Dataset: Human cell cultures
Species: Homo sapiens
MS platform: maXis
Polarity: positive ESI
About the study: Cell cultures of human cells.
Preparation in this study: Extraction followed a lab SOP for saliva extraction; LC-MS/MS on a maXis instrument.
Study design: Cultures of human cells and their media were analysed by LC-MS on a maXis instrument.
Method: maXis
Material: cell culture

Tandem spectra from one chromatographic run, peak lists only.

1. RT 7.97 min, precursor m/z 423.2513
{99.0751, 277}
{136.9942, 314}
{149.1359, 351}
{169.1666, 281}
{173.0191, 264}
{174.9866, 351}
{176.9857, 298}
{184.0727, 273}
{189.0013, 426}
{192.0165, 368}
{193.1794, 397}
{203.0210, 331}
{213.0388, 306}
{229.0672, 277}
{259.0851, 281}
{335.1761, 310}
{359.2038, 1000}
{360.2014, 293}
{361.2570, 273}
{377.2251, 595}
{379.2158, 264}
{395.2211, 599}
{395.2486, 653}
{396.2256, 542}
{400.2274, 979}
{402.2355, 430}
{420.2225, 339}
{421.2170, 264}

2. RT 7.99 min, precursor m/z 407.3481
{113.1347, 119}
{125.0057, 149}
{151.0189, 148}
{166.0597, 119}
{184.0738, 1000}
{201.0392, 113}
{250.2473, 90}
{260.2341, 69}
{261.2610, 36}
{262.2567, 175}
{264.2701, 425}
{265.2810, 309}
{268.1370, 123}
{279.2710, 57}
{346.1877, 63}
{349.7808, 145}
{398.3394, 135}
{398.8418, 93}
{405.2224, 96}

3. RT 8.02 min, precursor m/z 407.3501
{81.0668, 142}
{104.1078, 115}
{135.9684, 117}
{172.9929, 187}
{184.0747, 1000}
{186.0751, 64}
{191.0231, 151}
{194.1917, 159}
{248.9467, 99}
{262.2488, 309}
{264.2635, 657}
{265.2812, 151}
{273.9933, 139}
{284.1765, 94}
{352.7859, 105}
{353.1442, 85}
{377.3169, 157}
{389.3289, 37}
{405.1769, 95}

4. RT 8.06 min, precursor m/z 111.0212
{79.9997, 896}
{97.0116, 877}
{98.9522, 255}
{106.0184, 764}
{109.0232, 1000}

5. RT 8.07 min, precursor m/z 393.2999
{121.0257, 173}
{149.0223, 575}
{167.0354, 138}
{184.0733, 1000}
{208.1440, 194}
{210.2218, 96}
{241.0443, 150}
{247.9707, 44}
{264.2579, 168}
{280.1630, 107}
{282.1747, 49}
{293.1400, 103}
{322.3056, 77}
{324.7628, 93}
{324.8221, 40}
{331.1871, 362}
{335.2683, 227}
{341.3676, 159}
{354.3711, 82}
{364.7942, 72}
{385.3209, 175}
{391.2343, 154}

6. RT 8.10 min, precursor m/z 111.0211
{88.0032, 949}
{88.9985, 543}
{92.9480, 411}
{95.1059, 417}
{97.9521, 292}
{98.9572, 497}
{106.0137, 531}
{108.9053, 74}
{109.0200, 1000}
{111.0213, 554}

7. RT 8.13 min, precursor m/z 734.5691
{153.1671, 24}
{164.1453, 45}
{184.0725, 1000}
{185.0759, 122}
{195.9546, 59}
{203.1052, 55}
{210.0872, 44}
{352.7823, 23}
{367.3239, 33}
{369.3534, 50}
{370.3513, 46}
{377.8607, 31}
{387.2028, 30}
{389.0356, 43}
{450.1010, 28}
{497.3383, 40}
{524.4823, 40}
{592.5593, 35}
{636.4996, 26}
{671.5542, 35}
{731.3937, 52}
{731.8965, 21}
{732.5760, 23}
{734.5610, 545}

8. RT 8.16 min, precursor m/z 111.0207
{91.5023, 79}
{99.5134, 1000}
{100.5130, 113}
{108.5159, 260}

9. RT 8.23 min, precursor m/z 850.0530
{184.0739, 1000}
{184.1147, 148}
{189.9396, 157}
{201.1706, 187}
{334.8740, 175}
{371.1049, 157}
{446.2216, 157}
{447.3093, 134}
{476.3610, 134}
{487.3353, 164}
{504.3519, 123}
{505.3410, 66}
{506.3529, 82}
{520.1590, 96}
{536.9211, 84}
{563.9514, 134}
{584.0128, 121}
{675.9883, 171}
{723.5078, 82}
{725.5192, 109}
{782.5567, 89}
{783.5870, 75}
{808.0052, 686}
{809.0627, 153}
{826.5226, 89}
{845.2298, 100}
{847.6719, 114}
{848.2075, 118}

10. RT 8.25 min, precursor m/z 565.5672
{264.2695, 291}
{282.2773, 812}
{282.7438, 117}
{283.2762, 386}
{305.2387, 40}
{309.3205, 307}
{309.3490, 105}
{310.0413, 205}
{310.1921, 202}
{310.3060, 990}
{311.3138, 152}
{312.3174, 64}
{327.3353, 324}
{328.0917, 31}
{329.3339, 62}
{347.2906, 162}
{352.1501, 121}
{399.1901, 121}
{443.9518, 176}
{523.4877, 112}
{524.0935, 169}
{563.3419, 117}
{565.5602, 1000}

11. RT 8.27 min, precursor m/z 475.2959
{101.0727, 252}
{171.0199, 356}
{217.8840, 74}
{227.1227, 188}
{251.0457, 708}
{252.0475, 221}
{307.1179, 208}
{308.1077, 242}
{308.1316, 269}
{345.3113, 50}
{363.1727, 577}
{369.1804, 255}
{382.9122, 178}
{409.7458, 228}
{417.3388, 262}
{417.3731, 386}
{419.2375, 570}
{420.2548, 171}
{420.2910, 121}
{428.3047, 138}
{457.4321, 205}
{472.2326, 252}
{473.2557, 57}
{475.2917, 1000}

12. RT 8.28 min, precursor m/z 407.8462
{128.1127, 102}
{146.9931, 132}
{184.0733, 1000}
{193.1914, 81}
{248.2323, 81}
{264.2666, 362}
{269.1153, 69}
{311.2517, 72}
{349.2036, 27}
{350.1818, 33}
{388.1527, 99}
{398.8354, 80}
{406.3159, 76}
